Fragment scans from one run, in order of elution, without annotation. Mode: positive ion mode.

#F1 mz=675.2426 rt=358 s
336.0031 <125>
390.0492 <238>
392.0654 <999>
393.0680 <118>
394.0569 <224>
407.0525 <480>
419.0885 <110>
421.0676 <450>
422.0737 <112>
446.1123 <240>
448.1278 <984>
449.1315 <142>
478.1386 <947>
479.1405 <129>

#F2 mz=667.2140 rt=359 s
163.0237 <131>
336.0031 <143>
345.0152 <40>
374.0548 <40>
392.0655 <969>
393.0677 <103>
398.1417 <26>
448.1279 <999>
449.1308 <132>
451.1156 <84>
595.2462 <66>
596.2464 <31>
667.2103 <111>

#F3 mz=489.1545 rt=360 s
278.9815 <34>
334.9943 <31>
336.0028 <223>
345.0154 <95>
350.0545 <40>
374.0547 <58>
392.0649 <999>
393.0678 <111>
419.0885 <20>
448.1273 <684>
449.1304 <99>

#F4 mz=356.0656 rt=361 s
212.9714 <148>
226.9507 <219>
230.9819 <70>
235.9874 <155>
240.9663 <229>
253.9978 <999>
255.0004 <59>
258.9764 <35>
272.0085 <599>
273.0109 <42>
281.9929 <42>
295.0240 <128>
328.0707 <997>
329.0736 <94>

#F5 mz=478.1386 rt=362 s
250.1772 <265>
288.0523 <100>
306.2790 <85>
365.0423 <296>
390.0498 <317>
394.0571 <685>
395.0593 <98>
407.0524 <941>
408.0560 <114>
419.0887 <195>
421.0677 <999>
422.0735 <278>
437.1917 <223>
478.1385 <899>

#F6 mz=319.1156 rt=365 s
60.0445 <43>
121.0645 <31>
229.0739 <39>
236.0573 <38>
254.0690 <112>
272.0799 <999>
273.0833 <178>
277.0853 <63>
290.0905 <296>
291.0933 <56>
295.0956 <330>
296.0989 <68>
301.2156 <31>
313.1070 <37>

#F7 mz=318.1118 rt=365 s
60.0445 <35>
106.0861 <54>
121.0644 <23>
123.0439 <22>
229.0735 <28>
236.0578 <36>
254.0689 <109>
272.0799 <999>
273.0836 <57>
277.0853 <70>
290.0905 <286>
295.0957 <326>
313.1060 <41>
318.1127 <76>

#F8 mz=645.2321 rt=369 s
70.0651 <35>
278.9815 <23>
334.9941 <22>
336.0032 <171>
345.0159 <70>
350.0547 <29>
374.0552 <42>
392.0654 <999>
393.0682 <118>
448.1278 <790>
449.1309 <106>

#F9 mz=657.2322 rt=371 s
334.9956 <20>
336.0029 <143>
345.0154 <57>
350.0550 <23>
374.0552 <40>
392.0652 <999>
393.0682 <97>
448.1277 <769>
449.1304 <92>
460.1271 <40>
657.2274 <23>

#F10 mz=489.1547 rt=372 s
278.9816 <31>
334.9942 <30>
336.0029 <204>
345.0156 <95>
350.0547 <38>
374.0546 <55>
391.0565 <21>
392.0651 <999>
393.0680 <113>
419.0884 <21>
448.1276 <655>
449.1306 <90>

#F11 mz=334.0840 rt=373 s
122.0808 <23>
158.9735 <92>
176.9841 <53>
252.0304 <75>
270.0417 <724>
271.0448 <50>
287.0555 <20>
288.0522 <799>
289.0549 <63>
293.0576 <999>
294.0606 <92>
311.0681 <233>
334.0829 <418>

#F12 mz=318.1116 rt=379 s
106.0861 <22>
121.0646 <22>
229.0743 <33>
236.0577 <37>
254.0690 <121>
272.0799 <999>
273.0830 <60>
277.0852 <57>
290.0905 <300>
295.0956 <294>
296.0994 <30>
299.3121 <26>
313.1063 <40>
318.1129 <58>

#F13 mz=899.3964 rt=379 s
412.1552 <352>
421.1408 <127>
438.1419 <228>
440.1892 <116>
442.2034 <102>
448.1272 <106>
465.1304 <915>
466.1337 <118>
609.2596 <999>
610.2629 <199>
637.2914 <285>
680.3088 <657>
681.3141 <154>
899.3941 <135>

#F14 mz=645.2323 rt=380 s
278.9818 <20>
334.9944 <23>
336.0030 <176>
345.0153 <65>
350.0543 <28>
374.0553 <46>
392.0653 <999>
393.0683 <100>
419.0887 <21>
448.1278 <750>
449.1306 <91>

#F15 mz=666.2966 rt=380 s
69.9752 <109>
392.0655 <446>
398.1400 <366>
407.1242 <119>
424.1262 <203>
426.1713 <123>
434.1110 <109>
448.1274 <592>
451.1149 <999>
452.1172 <120>
595.2448 <929>
596.2471 <201>
623.2766 <309>
666.2936 <480>

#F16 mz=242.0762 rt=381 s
95.0853 <31>
141.0435 <28>
154.0938 <36>
155.0958 <81>
159.9686 <29>
177.9793 <31>
182.1067 <27>
183.0900 <50>
199.1156 <240>
200.1174 <999>
200.2006 <117>
201.1204 <104>
227.9532 <32>
242.0760 <117>

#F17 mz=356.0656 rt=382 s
212.9712 <148>
226.9506 <256>
230.9816 <76>
235.9873 <171>
240.9662 <204>
253.9977 <999>
255.0003 <66>
258.9771 <36>
272.0084 <592>
273.0114 <39>
281.9919 <38>
295.0241 <145>
328.0706 <797>
329.0736 <85>

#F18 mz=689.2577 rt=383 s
336.0032 <170>
348.0027 <147>
350.0174 <76>
392.0652 <999>
393.0690 <102>
404.0655 <213>
405.0726 <105>
406.0805 <119>
436.0917 <128>
448.1277 <661>
449.1305 <88>
460.1281 <125>
461.1333 <68>
492.1541 <364>

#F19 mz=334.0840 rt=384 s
158.9736 <95>
176.9842 <45>
224.0362 <20>
252.0306 <68>
270.0416 <690>
271.0443 <47>
287.0554 <28>
288.0521 <790>
289.0549 <54>
293.0575 <999>
294.0603 <89>
311.0680 <258>
312.0708 <25>
334.0832 <449>

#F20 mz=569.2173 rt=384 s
334.1089 <54>
430.1174 <33>
435.1336 <39>
439.0946 <34>
454.1191 <21>
472.1261 <37>
495.1545 <38>
528.1906 <999>
529.1940 <172>
546.2002 <21>
569.2167 <120>

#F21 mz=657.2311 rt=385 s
334.9942 <23>
336.0031 <140>
345.0157 <52>
374.0531 <35>
392.0654 <999>
393.0682 <92>
405.0708 <27>
419.0884 <25>
448.1279 <810>
449.1307 <90>
460.1276 <53>
461.1346 <22>

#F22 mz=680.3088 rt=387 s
288.0519 <99>
336.0753 <101>
364.0708 <134>
412.1556 <373>
421.1411 <136>
438.1429 <203>
440.1874 <122>
442.2029 <102>
465.1306 <999>
466.1335 <121>
609.2597 <695>
610.2627 <157>
637.2908 <229>
680.3082 <271>

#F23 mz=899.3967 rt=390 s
412.1557 <392>
421.1398 <124>
438.1433 <228>
440.1872 <126>
442.2036 <105>
448.1264 <117>
465.1305 <901>
466.1338 <117>
609.2596 <999>
610.2614 <205>
637.2903 <321>
680.3093 <749>
681.3125 <152>
899.3895 <123>

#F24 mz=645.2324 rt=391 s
278.9813 <22>
334.9932 <22>
336.0030 <173>
345.0161 <61>
350.0541 <25>
374.0551 <40>
392.0654 <999>
393.0680 <97>
419.0899 <22>
448.1278 <743>
449.1303 <88>

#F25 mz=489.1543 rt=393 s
278.9817 <31>
334.9948 <34>
336.0029 <214>
337.0059 <21>
345.0154 <100>
350.0547 <37>
374.0548 <54>
391.0566 <22>
392.0651 <999>
393.0680 <120>
448.1276 <550>
449.1307 <84>

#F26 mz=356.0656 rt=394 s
183.1202 <90>
200.1278 <91>
201.1308 <92>
212.9712 <151>
226.9505 <236>
230.9816 <82>
235.9872 <164>
240.9661 <223>
253.9977 <999>
272.0083 <632>
295.0240 <144>
313.2557 <109>
328.0705 <879>
329.0739 <93>

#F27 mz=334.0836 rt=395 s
158.9736 <120>
176.9839 <65>
181.9895 <23>
224.0354 <24>
252.0304 <79>
270.0417 <757>
271.0448 <56>
287.0551 <39>
288.0522 <851>
289.0550 <74>
293.0575 <999>
294.0603 <101>
311.0682 <255>
334.0834 <449>

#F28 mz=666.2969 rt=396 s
270.0406 <117>
288.0517 <115>
392.0645 <178>
398.1404 <380>
407.1249 <125>
424.1286 <213>
433.1018 <134>
448.1262 <195>
451.1146 <999>
465.1299 <124>
595.2448 <715>
596.2447 <174>
623.2756 <203>
666.2933 <323>

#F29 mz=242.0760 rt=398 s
141.0442 <30>
144.0547 <37>
153.0906 <34>
154.0943 <43>
155.0961 <72>
159.9690 <39>
177.9795 <30>
183.0904 <44>
199.1156 <254>
200.1172 <999>
200.2010 <38>
201.1201 <139>
227.9530 <28>
242.0769 <122>

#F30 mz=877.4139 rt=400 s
336.0769 <170>
364.0700 <273>
392.0652 <716>
412.1555 <282>
421.1417 <187>
438.1441 <547>
448.1275 <539>
465.1311 <999>
607.2465 <173>
609.2602 <551>
610.2613 <156>
637.2941 <164>
662.2999 <208>
680.3097 <560>

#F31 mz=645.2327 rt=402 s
336.0031 <157>
345.0158 <63>
350.0547 <28>
374.0552 <44>
392.0654 <999>
393.0683 <100>
419.0912 <23>
448.1279 <646>
449.1319 <71>

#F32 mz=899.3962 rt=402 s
364.0709 <110>
412.1557 <422>
421.1410 <149>
438.1432 <245>
440.1883 <120>
442.2029 <124>
465.1305 <991>
466.1331 <146>
609.2596 <999>
610.2620 <195>
637.2902 <301>
680.3091 <657>
681.3121 <157>
899.3939 <141>

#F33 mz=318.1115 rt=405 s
60.0445 <22>
121.0645 <27>
229.0735 <35>
236.0575 <32>
254.0691 <117>
262.1435 <21>
272.0799 <999>
273.0827 <60>
277.0857 <66>
290.0904 <306>
295.0955 <328>
296.0989 <26>
313.1065 <46>
318.1129 <76>

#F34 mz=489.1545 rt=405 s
278.9816 <32>
334.9951 <32>
336.0031 <214>
337.0061 <20>
345.0157 <97>
350.0546 <38>
374.0550 <55>
391.0572 <22>
392.0652 <999>
393.0681 <124>
448.1278 <501>
449.1307 <74>

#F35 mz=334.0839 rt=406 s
158.9734 <109>
176.9842 <47>
252.0304 <70>
270.0417 <674>
271.0447 <46>
287.0554 <46>
288.0522 <787>
289.0550 <57>
292.0628 <22>
293.0575 <999>
294.0605 <87>
311.0681 <260>
312.0711 <22>
334.0835 <489>

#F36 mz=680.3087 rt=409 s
336.0756 <101>
364.0707 <146>
412.1559 <384>
421.1408 <143>
438.1431 <181>
440.1878 <128>
442.2034 <99>
447.1174 <99>
465.1306 <999>
466.1336 <135>
609.2598 <560>
610.2625 <116>
637.2913 <180>
680.3089 <176>

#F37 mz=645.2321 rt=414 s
336.0030 <166>
345.0155 <71>
350.0549 <23>
374.0540 <54>
392.0652 <999>
393.0677 <105>
448.1275 <764>
449.1303 <92>

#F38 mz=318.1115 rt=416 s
121.0644 <26>
211.0636 <26>
229.0742 <32>
236.0569 <34>
254.0688 <106>
272.0799 <999>
273.0831 <64>
277.0851 <63>
290.0904 <295>
295.0956 <313>
296.0985 <33>
313.1069 <38>
318.1124 <83>

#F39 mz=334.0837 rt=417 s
158.9735 <85>
176.9840 <55>
252.0304 <76>
269.0448 <26>
270.0415 <697>
271.0444 <48>
287.0552 <57>
288.0520 <742>
289.0550 <56>
293.0573 <999>
294.0601 <84>
310.0715 <26>
311.0678 <261>
334.0833 <497>

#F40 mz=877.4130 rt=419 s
336.0760 <230>
364.0702 <277>
392.0648 <811>
412.1562 <285>
421.1408 <167>
438.1431 <707>
448.1269 <687>
465.1308 <999>
483.2043 <272>
607.2379 <179>
609.2583 <694>
637.2903 <218>
662.2972 <306>
680.3080 <559>

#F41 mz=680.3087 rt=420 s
270.0417 <103>
336.0759 <111>
364.0706 <136>
412.1555 <348>
421.1407 <138>
438.1432 <185>
440.1878 <125>
442.2032 <102>
465.1305 <999>
466.1333 <121>
609.2596 <600>
610.2630 <114>
637.2915 <181>
680.3088 <230>

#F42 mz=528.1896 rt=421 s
56.0093 <42>
58.9896 <34>
242.0763 <153>
285.0237 <43>
305.9725 <40>
528.1905 <999>

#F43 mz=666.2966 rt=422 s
392.0641 <107>
398.1396 <351>
407.1248 <145>
424.1276 <167>
426.1736 <113>
433.1022 <133>
448.1255 <100>
451.1145 <999>
452.1179 <115>
465.1302 <118>
595.2447 <734>
596.2483 <142>
623.2764 <197>
666.2969 <311>

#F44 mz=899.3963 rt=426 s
364.0711 <114>
412.1557 <397>
421.1403 <143>
438.1427 <185>
440.1872 <125>
442.2022 <90>
465.1306 <999>
466.1335 <134>
609.2595 <918>
610.2625 <178>
637.2913 <273>
680.3083 <559>
681.3113 <125>
899.3922 <116>

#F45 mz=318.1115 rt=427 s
60.0445 <34>
121.0644 <39>
229.0742 <32>
236.0577 <41>
254.0689 <112>
272.0799 <999>
273.0827 <61>
277.0857 <77>
278.1745 <25>
290.0905 <330>
295.0957 <377>
296.0999 <28>
313.1071 <53>
318.1118 <98>

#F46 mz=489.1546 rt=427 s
278.9816 <30>
334.9944 <29>
336.0030 <203>
345.0155 <94>
350.0545 <35>
374.0549 <56>
391.0567 <22>
392.0652 <999>
393.0681 <114>
419.0892 <21>
448.1277 <551>
449.1310 <81>

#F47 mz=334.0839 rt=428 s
91.0541 <50>
158.9734 <90>
176.9841 <56>
252.0302 <78>
270.0416 <676>
271.0445 <43>
287.0553 <63>
288.0522 <773>
289.0547 <59>
292.0610 <30>
293.0575 <999>
294.0605 <104>
311.0680 <243>
334.0836 <457>

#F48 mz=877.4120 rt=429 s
336.0750 <177>
364.0702 <293>
392.0649 <844>
412.1553 <273>
438.1430 <759>
448.1273 <804>
465.1309 <999>
483.2063 <269>
609.2601 <736>
610.2643 <169>
637.2912 <256>
662.2982 <382>
680.3090 <882>
681.3129 <176>

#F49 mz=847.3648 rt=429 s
175.1477 <60>
201.1635 <127>
336.0034 <128>
345.0168 <60>
391.0551 <61>
392.0652 <999>
393.0681 <124>
432.0960 <180>
448.1279 <997>
449.1319 <194>
476.1226 <295>
489.1548 <58>
606.2360 <138>
650.2625 <89>

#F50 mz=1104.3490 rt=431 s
154.0495 <314>
364.0464 <203>
392.0655 <893>
403.0558 <183>
405.0728 <999>
431.0872 <208>
445.1032 <223>
448.1278 <890>
459.1199 <289>
460.1280 <342>
461.1350 <837>
712.1587 <484>
753.1837 <170>
1104.3541 <481>

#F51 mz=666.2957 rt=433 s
288.0516 <106>
398.1407 <354>
407.1261 <138>
424.1284 <183>
426.1728 <98>
433.1028 <98>
448.1279 <94>
451.1151 <999>
452.1178 <112>
465.1309 <105>
595.2449 <775>
596.2488 <151>
623.2750 <199>
666.2932 <241>

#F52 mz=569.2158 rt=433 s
287.1275 <23>
334.1094 <60>
430.1156 <23>
435.1332 <45>
439.0919 <36>
454.1169 <22>
472.1273 <41>
495.1546 <46>
528.1908 <999>
529.1947 <198>
569.2162 <134>

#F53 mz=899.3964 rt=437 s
364.0706 <121>
412.1557 <377>
421.1404 <144>
438.1436 <236>
440.1883 <129>
442.2022 <101>
465.1305 <992>
466.1333 <136>
609.2598 <999>
610.2625 <208>
637.2910 <303>
680.3088 <649>
681.3122 <154>
899.3920 <130>

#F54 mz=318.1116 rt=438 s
60.0445 <36>
121.0647 <40>
229.0738 <33>
236.0579 <50>
254.0692 <109>
272.0800 <999>
273.0840 <74>
277.0855 <76>
278.1750 <31>
290.0905 <323>
295.0956 <353>
296.0986 <31>
313.1062 <61>
318.1129 <113>

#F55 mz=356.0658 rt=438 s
212.9713 <99>
214.1068 <169>
226.1072 <63>
226.9503 <181>
230.9818 <51>
235.9870 <138>
240.9661 <182>
253.9978 <821>
255.0001 <51>
272.0083 <577>
295.0242 <121>
324.3257 <52>
328.0705 <999>
329.0729 <91>

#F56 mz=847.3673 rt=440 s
175.1474 <44>
201.1634 <80>
336.0031 <164>
345.0154 <72>
350.0558 <55>
374.0552 <45>
392.0652 <999>
393.0677 <104>
432.0958 <136>
443.0880 <41>
448.1279 <755>
449.1324 <121>
476.1225 <196>
606.2378 <82>

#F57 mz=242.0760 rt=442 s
144.0543 <40>
153.0905 <33>
154.0939 <34>
155.0957 <68>
177.9790 <30>
178.9589 <50>
183.0650 <34>
183.0903 <47>
199.1155 <204>
200.1175 <999>
200.2004 <31>
201.1205 <106>
201.9754 <39>
242.0773 <61>

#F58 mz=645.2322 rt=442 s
336.0036 <147>
345.0147 <78>
392.0652 <999>
393.0679 <89>
448.1280 <739>
449.1304 <76>

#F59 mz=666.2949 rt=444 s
364.0703 <85>
398.1405 <302>
407.1247 <160>
424.1268 <185>
426.1729 <101>
433.1006 <79>
442.1998 <78>
451.1151 <999>
452.1153 <120>
465.1297 <103>
595.2454 <720>
596.2476 <131>
623.2737 <178>
666.2916 <282>

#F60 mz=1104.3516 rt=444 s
154.0494 <340>
210.1118 <173>
364.0461 <227>
392.0653 <779>
403.0550 <147>
405.0726 <999>
431.0880 <196>
445.1044 <215>
448.1277 <756>
459.1198 <234>
460.1269 <285>
461.1353 <817>
712.1581 <403>
1104.3521 <512>

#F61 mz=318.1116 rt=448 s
60.0445 <51>
121.0645 <36>
229.0745 <42>
236.0568 <34>
254.0689 <116>
272.0799 <999>
273.0825 <81>
277.0855 <88>
278.1724 <39>
290.0905 <324>
295.0957 <382>
296.0981 <32>
313.1066 <50>
318.1118 <112>

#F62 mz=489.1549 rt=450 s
278.9815 <31>
334.9943 <34>
336.0030 <231>
345.0158 <96>
350.0544 <39>
374.0549 <53>
392.0652 <999>
393.0681 <115>
419.0889 <22>
448.1277 <473>
449.1306 <64>

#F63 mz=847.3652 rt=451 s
175.1478 <52>
201.1633 <106>
229.1940 <46>
336.0029 <152>
345.0158 <60>
350.0548 <55>
392.0652 <999>
393.0683 <114>
432.0970 <157>
448.1278 <736>
449.1320 <141>
476.1229 <238>
606.2373 <98>
650.2646 <54>

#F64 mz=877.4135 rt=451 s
364.0706 <237>
392.0649 <597>
412.1560 <219>
438.1432 <617>
448.1275 <758>
465.1307 <736>
483.2054 <224>
607.2443 <160>
609.2593 <661>
610.2628 <155>
637.2918 <199>
662.2990 <415>
680.3086 <999>
681.3116 <224>

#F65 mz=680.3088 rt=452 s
270.0418 <96>
288.0520 <98>
364.0706 <130>
412.1558 <382>
421.1406 <149>
438.1432 <223>
440.1883 <113>
447.1178 <98>
465.1306 <999>
466.1331 <120>
609.2596 <735>
610.2623 <148>
637.2913 <213>
680.3087 <309>

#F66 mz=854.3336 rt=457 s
154.0494 <520>
210.1120 <266>
336.0030 <132>
392.0653 <999>
393.0678 <104>
404.0645 <55>
405.0723 <141>
431.0886 <185>
445.1043 <206>
448.1277 <883>
449.1298 <132>
460.1279 <545>
461.1337 <218>
657.2320 <190>

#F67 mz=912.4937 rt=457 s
410.1398 <158>
412.1560 <552>
427.2989 <134>
430.1684 <174>
484.2126 <588>
501.2164 <284>
502.2229 <421>
507.2699 <999>
508.2730 <386>
525.2404 <194>
697.3105 <144>
841.4401 <436>
842.4479 <135>
912.4915 <441>

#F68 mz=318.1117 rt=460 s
60.0445 <59>
121.0648 <47>
123.0437 <35>
229.0740 <30>
236.0590 <40>
254.0689 <101>
272.0798 <999>
273.0826 <72>
277.0862 <72>
278.1735 <61>
290.0903 <264>
295.0955 <373>
313.1066 <55>
318.1117 <98>

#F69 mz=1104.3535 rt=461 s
154.0494 <319>
210.1119 <141>
364.0464 <182>
392.0651 <833>
403.0555 <159>
405.0724 <999>
431.0874 <211>
445.1040 <219>
448.1275 <801>
459.1199 <173>
460.1277 <243>
461.1352 <699>
712.1574 <457>
1104.3511 <280>

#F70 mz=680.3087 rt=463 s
288.0519 <103>
336.0756 <102>
364.0702 <137>
412.1557 <372>
421.1409 <133>
438.1429 <227>
440.1875 <132>
448.1265 <104>
465.1304 <999>
466.1333 <137>
609.2595 <839>
610.2625 <187>
637.2909 <234>
680.3086 <384>

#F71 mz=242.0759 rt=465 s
114.9563 <46>
127.0274 <34>
144.0539 <33>
153.0901 <30>
154.0941 <29>
155.0961 <65>
178.9594 <104>
182.1066 <28>
183.0903 <48>
199.1155 <241>
200.1173 <999>
201.1204 <120>
201.9758 <68>
242.0758 <84>

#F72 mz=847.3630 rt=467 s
175.1474 <36>
201.1630 <34>
336.0032 <131>
345.0160 <56>
350.0540 <39>
374.0539 <45>
392.0652 <999>
393.0676 <103>
424.1265 <41>
432.0965 <91>
448.1277 <789>
449.1318 <139>
476.1224 <144>
650.2650 <34>

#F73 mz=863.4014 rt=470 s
364.0706 <254>
392.0648 <999>
398.1396 <320>
424.1273 <538>
434.1105 <519>
438.1428 <368>
448.1282 <885>
451.1145 <861>
465.1310 <321>
469.1904 <310>
595.2454 <795>
596.2481 <255>
648.2796 <425>
666.2928 <901>

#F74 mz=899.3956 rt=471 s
364.0710 <128>
412.1558 <423>
421.1414 <127>
438.1433 <240>
440.1880 <133>
442.2027 <112>
465.1306 <970>
466.1334 <145>
609.2597 <999>
610.2628 <239>
637.2912 <315>
680.3088 <668>
681.3112 <175>
899.3923 <125>

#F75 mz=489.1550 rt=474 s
278.9821 <23>
334.9941 <27>
336.0027 <176>
345.0155 <79>
350.0544 <34>
374.0546 <46>
392.0651 <999>
393.0681 <116>
448.1277 <522>
449.1306 <69>

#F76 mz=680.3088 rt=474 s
364.0706 <139>
412.1557 <369>
421.1409 <145>
438.1431 <243>
440.1881 <119>
442.2028 <106>
447.1174 <103>
448.1270 <102>
465.1305 <999>
466.1333 <127>
609.2596 <853>
610.2626 <198>
637.2912 <238>
680.3084 <381>

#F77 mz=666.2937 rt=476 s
270.0412 <89>
288.0519 <94>
398.1398 <368>
407.1259 <145>
424.1274 <251>
426.1733 <110>
433.0985 <89>
451.1150 <999>
452.1183 <130>
465.1315 <91>
595.2448 <885>
596.2476 <162>
623.2756 <258>
666.2939 <367>

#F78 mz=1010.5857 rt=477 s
364.0702 <92>
412.1555 <321>
421.1405 <107>
438.1426 <170>
440.1877 <111>
442.2027 <94>
465.1303 <814>
466.1327 <96>
483.2046 <68>
609.2594 <999>
610.2625 <158>
637.2909 <293>
680.3083 <807>
681.3116 <147>

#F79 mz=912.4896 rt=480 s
410.1406 <222>
412.1558 <857>
430.1662 <322>
440.1867 <198>
465.1310 <168>
484.2132 <999>
485.2174 <186>
501.2168 <311>
502.2237 <632>
525.2396 <367>
697.3107 <175>
841.4401 <416>
869.4695 <153>
912.4907 <463>

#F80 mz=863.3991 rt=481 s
364.0711 <281>
392.0651 <958>
398.1399 <319>
424.1279 <744>
434.1116 <478>
438.1432 <245>
448.1283 <756>
451.1145 <999>
469.1905 <357>
595.2444 <878>
623.2759 <243>
648.2817 <582>
666.2947 <987>
667.2958 <255>

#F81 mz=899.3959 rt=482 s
364.0705 <112>
412.1559 <387>
421.1410 <133>
438.1432 <228>
440.1887 <137>
442.2027 <102>
465.1306 <955>
466.1338 <123>
609.2598 <999>
610.2629 <190>
637.2913 <276>
680.3088 <690>
681.3121 <158>
899.3917 <135>

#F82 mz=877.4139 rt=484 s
336.0753 <182>
364.0703 <312>
392.0651 <795>
412.1562 <290>
438.1433 <720>
448.1275 <836>
465.1307 <999>
483.2057 <281>
607.2447 <168>
609.2598 <764>
637.2896 <233>
662.2990 <468>
680.3090 <900>
681.3121 <207>

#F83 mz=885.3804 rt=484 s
398.1401 <360>
407.1258 <103>
424.1273 <163>
426.1733 <114>
451.1151 <712>
465.1309 <359>
469.1902 <102>
595.2446 <999>
596.2474 <211>
609.2592 <87>
623.2758 <268>
666.2941 <695>
667.2968 <205>
885.3787 <210>

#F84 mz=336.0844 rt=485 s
187.9848 <88>
211.0006 <98>
224.1275 <301>
229.9589 <999>
233.9902 <145>
238.9711 <58>
238.9950 <324>
257.0061 <98>
280.0224 <80>
290.0525 <77>
295.0577 <225>
313.0685 <409>
314.0694 <60>
336.0844 <380>

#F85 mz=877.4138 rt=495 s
242.0757 <193>
364.0707 <338>
392.0651 <791>
412.1557 <284>
438.1434 <827>
448.1275 <894>
465.1309 <999>
483.2054 <263>
607.2443 <196>
609.2600 <703>
637.2912 <217>
662.2993 <471>
680.3089 <836>
681.3115 <217>

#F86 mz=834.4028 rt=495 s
147.1164 <31>
153.0907 <55>
181.0855 <40>
198.1121 <999>
199.1154 <67>
337.0228 <135>
393.0856 <76>
448.1277 <31>
469.1161 <40>
525.1791 <137>
581.2412 <252>
582.2446 <51>
637.3029 <163>
638.3064 <38>

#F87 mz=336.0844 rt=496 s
187.9848 <83>
211.0005 <97>
215.9796 <59>
229.9589 <999>
233.9901 <158>
238.9710 <49>
238.9950 <320>
257.0058 <108>
280.0224 <86>
290.0530 <80>
295.0577 <217>
313.0685 <405>
314.0706 <43>
336.0844 <351>

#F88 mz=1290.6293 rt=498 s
147.1167 <37>
239.0460 <31>
337.0228 <219>
393.0853 <186>
469.1161 <106>
525.1788 <462>
526.1829 <49>
581.2410 <999>
582.2439 <158>
637.3030 <927>
638.3063 <170>

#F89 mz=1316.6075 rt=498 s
364.0709 <93>
412.1558 <328>
421.1407 <101>
438.1431 <154>
440.1880 <99>
442.2030 <91>
465.1305 <831>
466.1333 <210>
609.2595 <999>
610.2625 <387>
637.2919 <323>
638.2951 <124>
680.3087 <859>
681.3116 <384>

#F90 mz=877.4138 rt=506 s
364.0705 <238>
392.0650 <521>
412.1557 <242>
438.1431 <590>
448.1275 <667>
465.1306 <748>
483.2051 <237>
607.2446 <164>
609.2595 <711>
610.2629 <174>
637.2908 <226>
662.2991 <377>
680.3087 <999>
681.3116 <301>

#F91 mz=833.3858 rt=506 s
311.0438 <131>
336.0753 <209>
364.0702 <280>
392.0652 <504>
392.1383 <128>
435.0831 <177>
438.1436 <999>
439.1457 <145>
448.1275 <795>
465.1302 <375>
471.1687 <314>
607.2448 <456>
608.2488 <122>
636.2834 <152>

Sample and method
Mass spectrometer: Q Exactive
Preparation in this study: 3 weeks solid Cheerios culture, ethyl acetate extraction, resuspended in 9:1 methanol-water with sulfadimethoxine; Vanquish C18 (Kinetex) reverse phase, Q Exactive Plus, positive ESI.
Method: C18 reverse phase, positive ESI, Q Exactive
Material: altertoxin II
Extract: ethyl acetate
Run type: standard
Title: Chemical and Genetic Fungal Diversity
